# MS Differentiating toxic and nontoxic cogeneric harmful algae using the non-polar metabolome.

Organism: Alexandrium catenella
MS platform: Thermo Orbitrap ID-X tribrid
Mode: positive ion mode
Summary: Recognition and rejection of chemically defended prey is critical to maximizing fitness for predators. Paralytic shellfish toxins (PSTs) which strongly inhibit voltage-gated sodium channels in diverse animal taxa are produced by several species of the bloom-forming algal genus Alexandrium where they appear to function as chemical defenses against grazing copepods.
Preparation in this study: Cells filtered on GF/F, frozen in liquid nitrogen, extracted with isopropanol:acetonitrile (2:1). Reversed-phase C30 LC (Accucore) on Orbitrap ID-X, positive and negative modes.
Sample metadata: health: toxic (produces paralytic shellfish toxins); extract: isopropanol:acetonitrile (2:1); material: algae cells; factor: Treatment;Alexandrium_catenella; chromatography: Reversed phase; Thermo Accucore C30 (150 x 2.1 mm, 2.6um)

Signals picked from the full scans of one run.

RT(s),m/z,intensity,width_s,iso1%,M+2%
44,259.129,5.3e5,4,-,-
44,518.329,4.1e5,4,81,-
45,180.102,2.7e6,4,10,-
45,151.035,2.3e6,7,7,21
45,170.066,1.9e6,7,7,16
45,245.113,1.6e6,4,-,-
45,202.180,1.5e6,3,9,-
45,227.139,1.3e6,4,14,-
45,680.425,1.1e6,4,76,-
45,252.144,7.9e5,3,-,-
45,724.451,7.6e5,5,80,-
45,548.346,6.3e5,4,52,-
45,746.464,5.5e5,4,86,-
45,474.303,5.3e5,3,51,-
45,171.149,5.0e5,3,-,-
45,152.071,4.8e5,3,-,-
45,358.183,4.7e5,3,-,-
45,768.477,4.6e5,4,74,-
45,179.074,4.4e5,6,-,-
45,511.327,4.3e5,4,72,-
45,193.089,4.1e5,3,-,-
45,694.422,3.8e5,3,59,-
45,481.262,2.6e6,3,21,-
45,525.288,2.5e6,3,23,-
45,784.490,2.4e6,3,33,8
45,174.149,2.1e6,4,10,-
45,569.314,2.0e6,3,28,-
45,613.341,1.8e6,2,25,-
45,658.411,1.7e6,3,57,-
45,636.398,1.7e6,3,51,-
45,614.385,1.3e6,4,61,-
45,657.367,1.3e6,3,31,-
45,592.372,1.1e6,4,60,-
45,570.359,9.4e5,4,61,-
45,702.438,8.9e5,4,93,-
45,701.393,8.5e5,3,38,-
45,467.301,8.3e5,3,29,-
45,423.275,7.6e5,3,61,-
45,745.419,7.4e5,3,43,-
45,223.989,7.2e5,4,27,35
45,489.314,6.9e5,5,43,-
45,194.118,5.9e5,4,-,-
45,526.333,5.6e5,3,43,-
45,533.340,5.4e5,5,-,-
45,181.108,5.3e5,4,-,-
45,242.000,4.8e5,7,23,42
45,650.396,4.5e5,4,64,-
45,254.987,4.1e5,3,-,-
45,562.343,3.8e5,3,-,-
46,260.113,4.5e6,4,12,-
46,305.157,3.5e6,2,-,-
46,393.210,3.4e6,3,19,-
46,740.464,3.3e6,3,34,12
46,437.236,2.8e6,3,15,-
46,828.516,1.3e6,3,39,-
46,261.131,1.0e6,2,-,-
46,415.254,8.8e5,4,-,-
46,872.543,8.6e5,3,47,-
46,184.032,7.8e5,3,-,-
46,445.288,7.4e5,5,48,-
46,379.249,6.8e5,4,37,-
46,497.236,6.7e5,2,-,-
46,401.262,5.6e5,5,-,-
46,401.764,5.2e5,3,-,-
46,916.569,5.0e5,4,53,-
46,548.364,4.7e5,4,-,-
46,592.390,4.5e5,2,-,-
46,960.595,4.3e5,3,-,-
46,585.288,4.2e5,3,-,-
46,300.202,3.3e6,3,13,-
46,363.199,2.8e6,3,-,-
46,407.225,2.7e6,3,19,-
46,371.228,2.7e6,3,20,-
46,701.494,1.8e6,4,42,-
46,372.259,1.6e6,4,14,-
46,451.251,1.4e6,3,-,-
46,365.157,1.3e6,2,-,-
46,842.532,1.2e6,3,42,-
46,328.233,1.1e6,4,-,-
46,227.057,1.0e6,2,-,-
46,416.285,9.9e5,6,-,-
46,539.304,9.6e5,2,-,-
46,409.183,9.5e5,3,-,-
46,460.312,7.4e5,4,30,-
46,583.330,6.5e5,2,-,-
46,541.262,6.4e5,3,-,-
46,453.210,6.4e5,3,-,-
46,627.356,5.4e5,2,-,-
46,452.296,4.9e5,3,-,-
46,475.326,4.5e5,3,-,-
46,459.280,4.4e5,3,-,-
46,321.131,4.2e5,2,-,-
46,329.134,4.0e5,5,-,-
46,268.111,3.8e5,3,-,-
47,754.480,3.1e6,4,35,9
47,153.034,2.2e6,4,13,11
47,213.091,2.1e6,4,9,9
47,171.044,1.9e6,3,15,16
47,798.506,1.9e6,4,40,-
47,319.173,1.6e6,2,-,-
47,239.149,1.3e6,3,-,-
47,423.199,1.3e6,3,-,-
47,351.066,1.0e6,2,-,-
47,467.225,1.0e6,3,-,-
47,495.278,9.0e5,3,-,-
47,195.061,7.2e5,4,-,-
47,386.257,7.2e5,3,-,-
47,408.270,6.5e5,4,45,-
47,511.252,6.3e5,3,-,-
47,285.025,6.3e5,3,-,-
47,886.558,5.9e5,3,-,-
47,308.041,4.8e5,3,-,-
47,430.283,4.3e5,4,-,-
47,284.207,4.0e5,3,-,-
47,385.243,3.1e6,3,12,-
47,453.845,2.7e6,4,-,-
47,332.129,2.3e6,3,-,-
47,379.173,1.7e6,2,-,-
47,696.538,1.3e6,4,45,-
47,340.259,8.1e5,3,34,-
47,173.449,7.0e5,4,-,-
47,279.170,6.8e5,4,-,-
47,166.065,5.9e5,3,-,-
47,1170.569,5.5e5,3,74,-
47,555.278,5.4e5,3,-,-
47,267.014,5.3e5,3,-,-
47,430.785,4.0e5,3,-,-
47,205.066,3.9e5,2,-,-
47,562.380,3.8e5,4,-,-
48,386.275,3.6e6,3,22,-
48,724.570,2.6e6,4,45,8
48,342.249,2.3e6,4,18,-
48,216.123,2.1e6,4,-,-
48,253.165,1.9e6,3,-,-
48,430.301,1.7e6,3,27,-
48,242.139,1.1e6,3,-,-
48,256.082,9.5e5,5,20,-
48,498.401,9.5e5,4,23,-
48,270.191,9.5e5,3,-,-
48,474.327,8.4e5,3,39,-
48,518.353,7.2e5,3,-,-
48,429.269,6.8e5,3,-,-
48,298.222,6.4e5,3,-,-
48,504.338,6.2e5,4,-,-
48,227.175,5.7e5,2,-,-
48,905.680,5.3e5,6,84,-
48,258.097,4.8e5,3,-,-
48,276.108,4.7e5,3,-,-
48,606.406,4.4e5,3,-,-
48,766.617,3.8e5,3,-,-
48,230.139,4.4e5,3,-,-
48,364.243,3.8e5,3,-,-
49,389.192,5.3e5,3,-,-
49,312.108,4.6e5,3,-,-
50,209.201,5.6e5,3,-,-
50,256.154,4.9e5,4,-,-
51,207.076,3.9e6,4,12,-
51,256.129,1.8e6,4,13,-
51,175.050,1.1e6,4,9,-
51,326.207,1.4e6,4,20,18
51,340.223,9.4e5,4,20,15
51,372.165,6.7e5,3,15,-
51,344.207,5.5e5,4,21,-
51,251.185,5.5e5,3,19,-
51,246.170,3.9e5,4,-,-
52,474.271,2.8e6,4,25,-
52,488.287,2.0e6,4,29,-
52,417.223,1.7e6,4,17,-
52,340.139,9.0e5,3,14,-
52,309.227,4.8e5,4,20,-
53,552.256,5.7e5,5,33,-
53,580.288,1.0e6,4,37,-
53,396.238,3.8e5,2,-,-
54,171.149,8.6e5,3,12,-
55,396.238,7.2e5,3,27,-
55,376.233,5.2e5,4,18,13
55,257.129,4.5e5,3,-,-
56,445.254,4.8e5,3,20,-
56,432.259,3.9e5,4,23,-
56,484.348,7.2e5,4,50,-
56,528.374,6.4e5,4,63,-
56,550.387,5.4e5,4,51,-
56,994.688,4.4e5,4,52,-
57,906.636,1.3e6,4,48,14
57,950.662,7.6e5,4,46,20
57,506.361,7.0e5,4,52,-
57,451.165,6.2e5,6,25,-
57,462.335,5.9e5,4,45,-
57,774.558,2.3e6,4,39,8
57,818.584,2.1e6,4,45,11
57,862.610,2.0e6,4,41,12
57,730.531,1.9e6,4,38,9
57,686.505,1.3e6,4,40,6
57,642.479,6.7e5,4,42,-
58,619.479,5.9e5,3,36,-
59,588.374,1.6e6,4,33,5
61,343.188,8.5e5,3,17,-
64,393.286,3.0e6,3,22,2
64,421.317,2.4e6,3,23,2
64,376.259,1.8e6,3,25,-
65,271.144,4.2e5,4,21,-
65,1069.716,3.9e5,4,63,-
66,269.295,4.4e6,3,19,1
66,225.196,1.2e6,3,11,-
66,710.426,4.7e5,4,43,11
66,1086.743,4.5e5,3,65,23
66,682.395,4.4e5,5,55,-
66,708.411,3.8e5,12,37,-
68,702.494,7.1e5,3,49,11
69,516.332,1.9e6,4,34,5
69,503.312,1.8e6,4,34,-
69,437.193,1.5e6,4,26,-
69,459.249,1.2e6,4,-,-
69,488.301,8.2e5,3,31,-
69,442.259,8.2e5,4,30,-
69,486.266,8.2e5,4,30,-
69,397.201,6.4e5,3,21,-
69,504.276,4.0e5,4,30,-
69,474.285,3.8e5,3,23,-
70,244.264,5.3e5,3,-,-
70,271.144,4.8e5,3,-,-
71,662.463,5.3e5,4,45,10
71,639.387,3.9e5,4,31,-
71,432.251,2.8e6,4,23,2
71,387.193,1.4e6,4,24,-
71,474.298,7.9e5,4,28,-
71,488.314,5.7e5,3,-,-
72,802.589,5.3e5,6,52,14
72,890.641,5.2e5,5,47,14
72,360.181,5.0e5,4,26,-
72,758.563,4.9e5,5,39,10
72,332.316,4.6e5,3,18,-
73,846.615,4.9e5,6,49,16
74,695.325,1.1e6,3,44,9
74,958.552,6.6e5,8,52,19
74,718.401,5.1e5,3,45,10
74,508.327,3.2e6,3,29,3
74,1069.716,6.3e5,3,63,22
74,655.168,4.5e5,4,52,16
74,1086.743,4.2e5,4,57,30
75,724.442,7.7e5,5,48,12
75,244.264,4.8e5,3,21,-
76,271.144,6.7e5,4,19,-
79,720.417,6.4e5,4,41,-
79,640.463,5.2e5,4,40,8
79,697.341,1.6e6,3,36,8
79,596.437,8.2e5,4,40,6
79,304.285,5.4e5,4,-,-
80,508.384,1.7e6,4,28,3
80,464.358,1.3e6,4,28,-
80,552.411,1.3e6,4,29,4
80,420.332,5.9e5,4,24,-
81,304.300,2.4e6,3,24,3
81,958.552,1.0e6,3,68,22
81,448.363,6.1e5,4,26,-
81,492.389,5.9e5,4,31,-
81,510.342,5.8e5,3,33,6
81,536.416,4.6e5,4,33,-
82,493.280,4.9e5,2,28,-
84,492.353,3.3e6,4,27,3
84,297.326,3.2e6,3,22,2
86,493.280,1.1e6,4,31,4
86,458.288,6.8e5,3,20,-
86,500.335,4.1e5,3,36,-
86,349.237,3.5e6,3,20,2
86,1043.555,2.1e6,3,59,21
86,257.190,1.1e6,3,17,-
86,511.290,8.8e5,3,38,3
86,1038.600,4.6e5,2,46,29
86,555.328,3.9e5,3,29,-
87,692.416,1.7e6,4,44,11
87,1053.722,1.1e6,4,55,18
87,664.385,4.9e5,5,41,9
87,637.229,5.1e5,3,39,-
90,718.401,2.5e6,4,42,9
90,506.369,1.5e6,3,20,-
90,723.356,3.8e5,3,42,11
91,536.358,1.5e6,4,32,5
92,530.332,3.7e6,3,30,4
92,388.212,2.0e6,3,24,-
92,535.288,1.2e6,3,32,-
92,351.253,8.0e5,3,22,-
92,558.364,6.1e5,3,34,-
93,354.277,7.6e5,3,25,-
93,512.358,5.9e5,3,33,-
93,267.172,2.2e6,4,13,-
93,368.292,5.9e5,3,18,-
94,923.678,1.1e6,3,50,-
94,465.350,5.3e5,3,-,-
94,945.660,6.3e5,2,70,-
94,646.326,6.1e5,3,23,-
95,476.358,2.6e6,3,24,-
95,552.312,4.5e5,4,29,-
96,358.201,9.1e5,3,28,-
96,332.331,6.2e5,3,25,-
96,313.143,6.1e5,3,27,-
97,316.321,3.3e6,3,19,-
97,692.416,1.1e6,4,52,10
97,584.356,4.8e5,3,36,-
98,1053.722,1.3e6,4,59,26
98,495.340,4.7e5,3,47,-
98,972.647,3.8e5,4,53,14
98,386.290,2.9e6,3,22,2
98,708.411,1.4e6,2,35,-
98,428.337,1.1e6,3,21,-
98,928.621,9.6e5,4,39,14
98,442.353,7.0e5,3,25,-
98,473.327,5.7e5,3,53,-
98,309.206,4.4e5,4,23,-
98,341.232,3.9e5,3,-,-
99,884.594,1.6e6,3,50,14
99,680.379,7.1e5,4,52,12
99,451.314,4.3e5,3,54,-
99,840.568,3.7e6,3,40,13
99,472.340,6.3e5,3,28,-
99,299.162,5.7e5,3,13,-
100,421.233,1.6e6,3,20,-
100,324.217,5.1e5,4,22,-
101,279.159,4.5e6,3,18,-
101,205.086,1.6e6,3,9,-
101,301.141,1.6e6,3,17,-
101,150.027,4.2e5,2,9,-
101,704.516,4.2e5,3,47,-
102,660.489,8.7e5,3,31,-
102,648.468,3.8e5,3,24,-
102,616.463,1.6e6,4,35,9
102,604.442,3.9e5,4,37,-
103,572.437,4.0e6,3,27,5
103,332.331,3.7e6,3,24,3
103,568.339,6.7e5,3,29,-
103,560.416,5.7e5,3,33,-
103,1123.740,5.4e5,3,71,-
103,1146.725,4.1e5,2,-,-
103,584.356,4.4e6,3,32,6
103,556.348,4.0e6,3,34,4
103,488.358,3.9e6,3,25,-
103,377.269,6.7e5,3,28,-
104,444.332,1.7e6,4,21,-
104,561.304,9.1e5,3,24,-
104,472.363,6.6e5,3,26,-
104,516.389,6.5e5,4,28,-
104,512.416,6.5e5,4,36,-
104,681.383,4.5e5,7,-,-
104,400.306,4.1e5,3,36,-
104,468.389,2.7e6,3,27,3
104,649.229,1.1e6,4,36,7
104,423.332,6.0e5,3,-,-
104,445.314,5.7e5,3,22,-
104,495.333,5.4e5,3,40,-
104,758.340,4.4e5,4,43,-
105,379.305,3.3e6,3,26,-
105,401.287,1.4e6,3,20,-
106,291.253,3.6e6,3,15,-
106,713.282,3.1e6,3,38,8
106,422.384,1.2e6,3,29,-
106,357.261,1.2e6,3,20,-
106,466.410,6.1e5,3,30,-
106,560.380,4.3e5,6,39,-
106,336.311,4.5e6,3,19,-
106,308.280,1.4e6,3,19,-
106,313.235,4.7e5,3,18,-
107,692.416,2.4e6,8,46,12
107,708.411,1.5e6,7,44,10
108,664.385,1.2e6,11,43,10
108,669.340,4.1e5,7,39,11
108,680.379,8.6e5,8,-,-
108,590.400,5.6e5,3,55,-
109,568.387,7.1e5,3,66,-
109,1074.714,4.1e5,4,66,27
109,612.411,1.5e6,4,31,8
109,524.361,9.0e5,4,50,-
109,546.374,7.7e5,3,55,-
109,544.363,7.3e5,3,34,-
109,1030.688,6.5e5,4,61,20
110,502.348,8.2e5,4,44,-
110,986.662,8.1e5,4,50,16
110,326.378,6.4e5,3,27,-
110,702.500,5.0e5,3,35,10
110,480.335,7.9e5,3,47,-
110,564.390,3.9e5,4,36,-
111,898.610,1.6e6,4,54,15
111,942.636,1.3e6,3,51,15
111,658.474,8.9e5,3,34,-
111,520.384,8.4e5,3,28,-
111,284.331,6.7e5,3,19,-
111,679.276,3.9e5,3,43,-
112,614.447,1.6e6,3,33,5
112,458.322,4.3e5,4,45,-
112,570.421,2.5e6,3,28,-
112,810.558,2.5e6,4,43,10
112,854.584,2.1e6,4,42,14
113,766.531,2.5e6,4,43,10
113,526.395,2.1e6,3,33,3
113,620.437,4.0e5,3,27,-
113,722.505,2.8e6,4,42,9
113,395.277,4.4e5,4,24,-
113,510.400,4.3e5,3,30,-
114,482.369,1.4e6,3,30,-
114,626.426,9.1e5,3,32,8
114,712.442,7.9e5,5,37,14
